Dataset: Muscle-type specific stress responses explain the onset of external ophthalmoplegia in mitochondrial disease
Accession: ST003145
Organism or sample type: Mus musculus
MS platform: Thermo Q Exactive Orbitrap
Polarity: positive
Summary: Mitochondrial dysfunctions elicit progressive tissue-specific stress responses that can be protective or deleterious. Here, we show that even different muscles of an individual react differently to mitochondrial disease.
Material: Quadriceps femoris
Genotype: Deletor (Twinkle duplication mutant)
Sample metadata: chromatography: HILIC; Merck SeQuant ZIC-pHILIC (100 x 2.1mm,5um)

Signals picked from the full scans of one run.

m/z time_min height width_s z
291.130 10.99 1.4e5 22 -
260.053 10.99 1.4e5 7 -
685.239 10.99 1.2e5 6 -
289.092 10.99 1.2e5 13 -
133.080 11.01 1.8e6 9 -
365.106 11.01 5.2e5 13 1
191.066 11.01 4.1e5 9 -
177.087 11.01 3.6e5 8 -
446.187 11.01 2.6e5 9 -
324.129 11.01 2.1e5 14 -
180.087 11.01 1.9e5 19 -
286.096 11.01 1.1e5 8 -
315.159 11.01 9.0e4 12 -
59.061 11.03 1.9e6 16 -
61.040 11.03 1.2e6 10 -
123.040 11.03 1.0e6 36 -
262.104 11.03 7.3e5 9 -
162.076 11.03 4.0e5 9 -
85.028 11.03 2.5e5 5 -
84.044 11.03 2.5e5 7 -
284.197 11.03 2.0e5 15 -
255.065 11.03 2.0e5 8 -
212.032 11.03 9.2e4 9 -
75.055 11.03 8.2e4 21 -
313.151 11.04 6.9e5 8 -
232.129 11.04 4.2e5 8 -
148.097 11.04 3.5e5 14 -
154.053 11.04 2.0e5 6 -
329.006 11.04 1.7e5 33 -
176.067 11.04 1.6e5 6 -
260.135 11.04 1.3e5 8 -
303.178 11.04 1.2e5 7 -
275.172 11.04 1.2e5 6 -
245.042 11.04 1.1e5 8 -
145.061 11.04 9.7e4 9 -
691.171 11.06 1.3e6 7 1
347.230 11.06 7.1e5 13 -
235.093 11.06 7.1e5 9 -
302.081 11.06 1.8e5 19 -
673.089 11.06 1.5e5 6 -
82.014 11.06 1.1e5 27 -
97.028 11.08 2.1e6 5 -
137.040 11.08 4.1e5 5 -
137.038 11.08 1.6e5 7 -
474.070 11.08 1.6e5 8 -
196.080 11.08 1.4e5 22 -
279.159 11.08 1.2e5 30 -
371.037 11.10 5.6e5 8 -
349.020 11.10 4.2e5 15 -
430.061 11.10 1.8e5 17 -
776.083 11.12 3.4e5 13 -
578.090 11.12 2.7e5 12 -
136.062 11.12 2.5e5 35 -
77.454 11.14 1.8e6 6 -
349.077 11.14 1.7e6 14 -
97.027 11.14 6.6e5 12 -
230.043 11.14 6.2e5 27 -
77.453 11.14 5.6e5 10 -
348.885 11.14 4.4e5 13 -
452.118 11.14 3.0e5 19 -
504.124 11.14 2.8e5 20 -
150.091 11.14 2.8e5 9 -
349.013 11.14 2.4e5 14 -
348.233 11.14 1.5e5 12 -
110.035 11.14 1.3e5 9 -
359.157 11.14 1.3e5 8 -
308.082 11.14 1.3e5 16 -
115.039 11.16 6.6e5 12 -
119.035 11.16 5.9e5 12 -
90.091 11.16 2.6e5 26 -
102.128 11.16 2.3e5 13 -
372.187 11.16 1.5e5 13 -
55.029 11.16 1.2e5 9 -
67.029 11.16 1.1e5 19 -
233.067 11.18 2.0e6 13 1
412.050 11.18 5.3e5 16 -
87.262 11.18 4.9e5 15 -
320.092 11.18 4.8e5 21 -
77.566 11.18 4.0e5 9 -
331.044 11.18 1.6e5 16 -
64.340 11.18 1.5e5 8 -
91.687 11.18 1.1e5 14 -
98.984 11.20 6.8e5 14 -
366.080 11.20 5.3e5 13 -
560.143 11.20 3.6e5 17 -
133.050 11.20 2.6e5 12 -
137.004 11.20 2.5e5 17 -
138.030 11.20 2.1e5 13 -
349.580 11.20 1.0e5 15 -
349.227 11.22 4.4e5 12 -
206.114 11.22 2.8e5 7 -
348.994 11.22 1.9e5 9 -
384.151 11.22 1.8e5 7 -
178.072 11.22 1.7e5 19 -
490.074 11.24 1.6e6 9 1
427.032 11.24 4.3e5 19 -
241.049 11.24 3.9e5 10 -
309.228 11.24 1.9e5 25 -
200.067 11.24 1.3e5 19 -
183.102 11.24 1.3e5 11 -
160.062 11.24 8.6e4 8 -
234.145 11.26 1.1e5 7 -
64.340 11.26 1.1e5 8 -
228.118 11.26 1.1e5 11 -
394.112 11.28 1.0e6 20 1
325.161 11.28 1.7e5 5 -
261.156 11.28 1.1e5 7 -
205.144 11.28 9.5e4 15 -
261.120 11.30 2.2e5 15 -
672.106 11.30 2.0e5 6 -
221.077 11.30 1.8e5 8 -
289.162 11.30 1.7e5 7 -
157.074 11.30 1.7e5 11 -
262.151 11.30 1.4e5 13 -
204.123 11.30 9.8e4 7 -
125.038 11.32 1.2e5 7 -
301.150 11.32 1.1e5 7 -
148.080 11.32 9.9e4 7 -
142.027 11.34 1.7e6 13 -
82.053 11.34 1.5e6 19 -
157.080 11.34 8.4e5 12 1
212.091 11.34 6.3e5 7 -
72.081 11.34 6.0e5 11 -
100.076 11.34 5.2e5 11 -
110.071 11.34 4.8e5 7 -
106.086 11.34 3.6e5 11 -
212.085 11.34 2.8e5 8 -
112.051 11.34 2.7e5 8 -
304.162 11.34 2.6e5 8 -
143.118 11.34 2.4e5 7 -
105.074 11.34 1.8e5 11 -
290.146 11.34 1.7e5 7 -
100.112 11.34 1.7e5 5 -
284.197 11.34 1.6e5 11 -
115.123 11.34 1.6e5 8 -
124.087 11.34 1.6e5 7 -
121.069 11.34 1.4e5 9 -
106.050 11.34 1.4e5 11 -
124.042 11.34 1.4e5 7 -
215.094 11.34 1.3e5 11 -
168.069 11.34 1.3e5 6 -
102.066 11.34 1.3e5 6 -
196.081 11.34 1.2e5 7 -
95.060 11.34 1.2e5 9 -
124.059 11.34 1.2e5 13 -
99.055 11.34 1.0e5 12 -
326.254 11.34 8.8e4 27 -
101.071 11.34 8.5e4 7 -
74.071 11.34 8.1e4 12 -
61.040 11.35 1.5e6 14 -
219.098 11.35 8.9e5 6 -
175.083 11.35 5.4e5 6 -
205.082 11.35 4.1e5 6 -
212.087 11.35 3.7e5 6 -
276.084 11.35 3.4e5 6 -
192.033 11.35 2.7e5 20 -
254.043 11.35 2.7e5 8 -
180.087 11.35 2.4e5 13 -
212.106 11.35 2.2e5 7 -
217.082 11.35 2.1e5 30 -
193.134 11.35 2.1e5 5 -
130.159 11.35 2.1e5 111 -
58.065 11.35 2.0e5 8 -
198.185 11.35 1.7e5 7 -
194.048 11.35 1.7e5 7 -
205.005 11.35 1.6e5 7 -
243.109 11.35 1.6e5 12 -
148.061 11.35 1.5e5 12 -
132.082 11.35 1.4e5 9 -
461.046 11.35 1.4e5 6 -
212.081 11.35 1.3e5 7 -
163.060 11.35 1.3e5 18 -
257.153 11.35 1.3e5 7 -
172.153 11.35 1.1e5 9 -
179.049 11.35 9.4e4 9 -
253.009 11.35 9.4e4 6 -
191.111 11.35 9.1e4 6 -
167.107 11.35 8.7e4 7 -
506.180 11.35 8.5e4 17 -
172.170 11.35 8.3e4 5 -
204.087 11.35 8.2e4 13 -
447.032 11.37 2.2e6 8 1
335.074 11.37 6.3e5 7 1
389.132 11.37 3.9e5 11 1
329.005 11.37 2.3e5 20 -
550.234 11.37 1.1e5 11 -
276.156 11.39 2.7e5 13 1
233.113 11.39 2.6e5 23 -
300.984 11.39 2.6e5 38 1
545.009 11.39 2.2e5 9 -
132.082 11.39 1.1e5 31 -
360.140 11.41 8.5e4 13 -
219.134 11.43 2.0e5 11 -
58.022 11.45 2.9e5 13 -
342.140 11.45 2.0e5 18 1
263.053 11.45 1.6e5 12 -
58.021 11.45 9.2e4 13 -
325.113 11.47 5.7e5 19 1
414.884 11.47 4.9e5 26 1
487.166 11.47 4.3e5 18 1
